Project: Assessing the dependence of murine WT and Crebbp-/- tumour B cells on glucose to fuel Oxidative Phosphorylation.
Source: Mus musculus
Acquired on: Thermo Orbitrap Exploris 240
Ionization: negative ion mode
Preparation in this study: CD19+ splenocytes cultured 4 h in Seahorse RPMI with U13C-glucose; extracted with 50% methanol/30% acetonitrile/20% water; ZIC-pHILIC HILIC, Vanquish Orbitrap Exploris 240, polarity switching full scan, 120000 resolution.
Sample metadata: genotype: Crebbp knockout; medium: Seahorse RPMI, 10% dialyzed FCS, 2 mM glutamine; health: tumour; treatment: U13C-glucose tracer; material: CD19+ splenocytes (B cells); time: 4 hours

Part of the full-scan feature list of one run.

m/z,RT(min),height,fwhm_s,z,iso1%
195.927,10.37,4.4e4,5,-,-
308.048,10.38,2.7e5,11,-,-
196.885,10.38,1.1e5,6,-,-
282.953,10.38,7.7e4,10,-,-
232.884,10.38,7.6e4,10,-,-
118.942,10.38,7.6e4,10,-,-
238.901,10.38,7.5e4,11,-,-
330.861,10.38,6.3e4,9,-,-
285.963,10.38,5.1e4,11,-,-
332.881,10.38,5.0e4,11,-,-
196.932,10.38,4.6e4,9,-,-
348.903,10.40,2.3e5,24,1,16
175.937,10.40,6.8e4,10,-,-
352.843,10.40,3.8e4,13,-,-
85.030,10.43,5.4e5,7,1,9
176.019,10.43,2.2e5,7,-,-
276.895,10.43,5.8e4,84,-,-
374.834,10.43,3.7e4,89,-,-
111.009,10.45,3.4e5,8,1,10
132.029,10.45,5.9e4,8,-,-
117.929,10.48,2.0e5,6,-,-
78.959,10.49,6.0e5,5,-,-
443.021,10.53,5.8e4,15,-,-
482.961,10.56,6.3e5,21,1,12
78.959,10.56,6.0e5,24,-,-
274.872,10.56,5.4e5,15,-,-
272.883,10.56,4.7e5,4,-,-
197.895,10.56,1.6e5,8,-,-
117.929,10.56,1.5e5,4,-,-
273.883,10.56,1.1e5,5,-,-
275.872,10.56,9.3e4,8,-,-
350.860,10.56,9.2e4,4,-,-
178.884,10.56,9.1e4,4,-,-
198.893,10.56,4.5e4,16,-,-
487.978,10.57,5.4e5,18,1,13
73.030,10.57,4.9e5,92,-,-
442.017,10.57,4.3e5,16,-,-
447.034,10.57,1.4e5,13,-,-
295.984,10.57,6.4e4,8,-,-
170.997,10.59,7.5e5,37,-,-
602.921,10.59,6.4e4,13,-,-
504.943,10.59,6.1e4,22,-,-
486.975,10.59,5.2e4,17,-,-
504.931,10.59,4.8e4,24,-,-
509.947,10.59,4.4e4,14,-,-
209.049,10.59,4.3e4,53,-,-
607.937,10.59,4.0e4,19,-,-
165.058,10.61,9.5e4,34,-,-
509.960,10.61,6.2e4,12,-,-
170.997,10.64,7.5e5,47,-,-
139.007,10.64,3.4e5,51,-,-
314.880,10.64,1.9e5,16,-,-
187.996,10.64,9.5e4,16,-,-
610.090,10.64,5.3e4,9,-,-
154.966,10.65,2.2e5,10,-,-
149.009,10.65,8.0e4,69,-,-
117.929,10.70,3.7e5,3,-,-
192.911,10.70,3.3e5,4,-,-
273.883,10.70,2.8e5,4,-,-
350.860,10.70,2.5e5,5,-,-
196.903,10.70,1.1e5,4,-,-
316.889,10.70,6.0e4,4,-,-
174.947,10.73,6.3e5,23,-,-
312.891,10.73,1.8e5,43,-,-
310.871,10.73,3.8e4,97,-,-
191.020,10.75,6.4e5,5,-,-
330.902,10.77,1.7e5,42,-,-
253.924,10.77,5.3e4,52,-,-
252.924,10.78,3.9e5,45,-,-
234.914,10.78,3.0e5,44,-,-
348.912,10.78,9.3e4,35,-,-
326.916,10.80,8.0e4,8,-,-
328.920,10.80,6.6e4,7,-,-
215.056,10.80,5.0e4,173,-,-
193.026,10.81,1.1e5,9,-,-
205.035,10.81,9.8e4,14,-,-
324.914,10.81,6.7e4,7,-,-
248.939,10.81,6.1e4,7,-,-
250.943,10.81,5.4e4,6,-,-
246.936,10.81,4.9e4,7,-,-
390.950,10.81,4.4e4,29,-,-
174.947,10.83,6.5e5,8,-,-
147.030,10.83,8.9e4,173,-,-
312.972,10.83,6.1e4,50,-,-
192.911,10.86,3.0e5,4,-,-
117.929,10.86,2.4e5,4,-,-
350.860,10.86,2.0e5,6,-,-
273.883,10.86,2.0e5,4,-,-
196.903,10.86,1.3e5,4,-,-
116.983,10.89,4.7e4,49,-,-
339.200,10.89,3.8e4,92,-,-
117.929,10.93,2.1e5,4,-,-
273.883,10.93,1.5e5,4,-,-
196.904,10.93,9.2e4,9,-,-
165.019,10.94,1.3e5,234,-,-
174.947,10.96,5.8e5,25,-,-
78.959,10.96,4.2e5,16,-,-
83.025,10.96,5.0e4,10,-,-
192.023,10.97,6.3e5,6,-,-
191.014,10.97,4.7e4,9,-,-
541.127,10.97,3.8e4,87,-,-
422.087,10.97,3.7e4,6,-,-
481.977,10.99,1.1e5,41,-,-
165.058,10.99,7.5e4,15,-,-
191.014,10.99,6.1e4,18,-,-
173.009,11.01,3.5e5,18,1,13
194.030,11.01,3.4e5,8,-,-
260.892,11.01,7.0e4,107,-,-
449.998,11.01,5.9e4,103,-,-
293.997,11.01,4.5e4,24,-,-
175.946,11.01,3.9e4,57,-,-
294.993,11.02,1.6e5,18,1,13
152.927,11.05,1.2e5,177,-,-
196.929,11.05,7.6e4,89,-,-
294.868,11.05,6.5e4,57,-,-
386.035,11.05,3.9e4,63,-,-
195.033,11.07,1.0e5,14,-,-
193.026,11.10,4.9e5,28,-,-
286.013,11.10,1.9e5,160,-,-
372.971,11.10,4.9e4,17,-,-
198.954,11.10,4.4e4,234,-,-
196.036,11.10,4.2e4,77,-,-
195.033,11.12,1.1e5,20,-,-
201.077,11.12,4.9e4,264,-,-
158.944,11.13,1.1e5,145,-,-
78.919,11.13,3.7e4,131,-,-
248.023,11.15,4.7e4,14,-,-
81.046,11.18,7.4e5,4,-,-
585.047,11.18,1.3e5,8,-,-
590.064,11.20,1.0e5,8,-,-
81.046,11.24,6.6e5,17,-,-
114.934,11.26,3.4e5,4,-,-
192.911,11.26,3.2e5,6,-,-
118.927,11.26,2.3e5,9,-,-
273.883,11.26,2.2e5,5,-,-
196.903,11.26,1.5e5,10,-,-
118.918,11.26,9.2e4,6,-,-
194.030,11.29,2.8e5,38,-,-
338.989,11.29,6.7e4,92,-,-
165.058,11.31,8.9e4,18,-,-
272.883,11.32,7.8e5,3,-,-
195.906,11.32,7.7e5,4,-,-
192.911,11.32,2.4e5,4,-,-
230.904,11.37,4.2e4,126,-,-
191.026,11.37,4.1e4,30,-,-
117.929,11.40,5.4e5,4,-,-
192.911,11.40,3.3e5,4,-,-
114.934,11.40,2.5e5,5,-,-
273.883,11.40,2.2e5,5,-,-
196.903,11.40,1.4e5,4,-,-
143.916,11.40,6.6e4,7,-,-
316.888,11.40,5.6e4,7,-,-
341.971,11.43,5.7e4,212,-,-
346.004,11.48,4.8e4,132,-,-
111.009,11.50,2.5e5,75,-,-
272.883,11.53,5.7e5,4,-,-
195.906,11.53,5.6e5,4,-,-
273.883,11.53,1.0e5,5,-,-
226.895,11.53,4.7e4,214,-,-
81.046,11.56,6.6e5,30,-,-
521.983,11.56,1.3e5,42,-,-
272.883,11.61,6.8e5,4,-,-
192.911,11.61,2.1e5,4,-,-
273.883,11.61,1.3e5,4,-,-
196.903,11.61,9.8e4,4,-,-
196.905,11.61,5.6e4,7,-,-
192.920,11.64,2.3e5,237,-,-
165.058,11.64,7.8e4,9,1,21
527.000,11.64,3.8e4,32,-,-
236.921,11.66,3.9e4,113,-,-
191.023,11.69,6.6e4,9,-,-
90.971,11.71,4.7e5,126,-,-
118.927,11.71,4.1e4,11,-,-
272.883,11.74,5.8e5,5,-,-
350.860,11.74,1.1e5,5,-,-
165.058,11.74,7.5e4,11,-,-
162.960,11.79,6.1e4,50,-,-
272.883,11.83,5.4e5,7,-,-
117.929,11.83,2.9e5,7,-,-
114.934,11.83,1.5e5,4,-,-
273.883,11.83,1.1e5,7,-,-
350.860,11.83,8.2e4,7,-,-
90.971,11.85,4.9e5,25,-,-
192.911,11.88,2.0e5,7,-,-
196.903,11.88,9.9e4,7,-,-
196.904,11.88,6.6e4,11,-,-
196.910,11.88,6.5e4,7,-,-
238.128,11.91,4.8e4,197,-,-
80.965,11.93,7.5e5,25,-,-
307.995,11.93,9.0e4,157,-,-
176.942,11.95,3.7e4,136,-,-
91.022,11.98,4.5e5,32,-,-
116.929,11.99,6.1e5,12,-,-
301.978,12.01,3.8e4,129,-,-
164.035,12.06,3.7e4,206,-,-
74.025,12.07,1.6e5,43,-,-
258.891,12.07,9.3e4,218,-,-
165.058,12.09,7.9e4,19,-,-
162.960,12.12,6.7e4,19,-,-
202.079,12.14,7.0e5,25,-,-
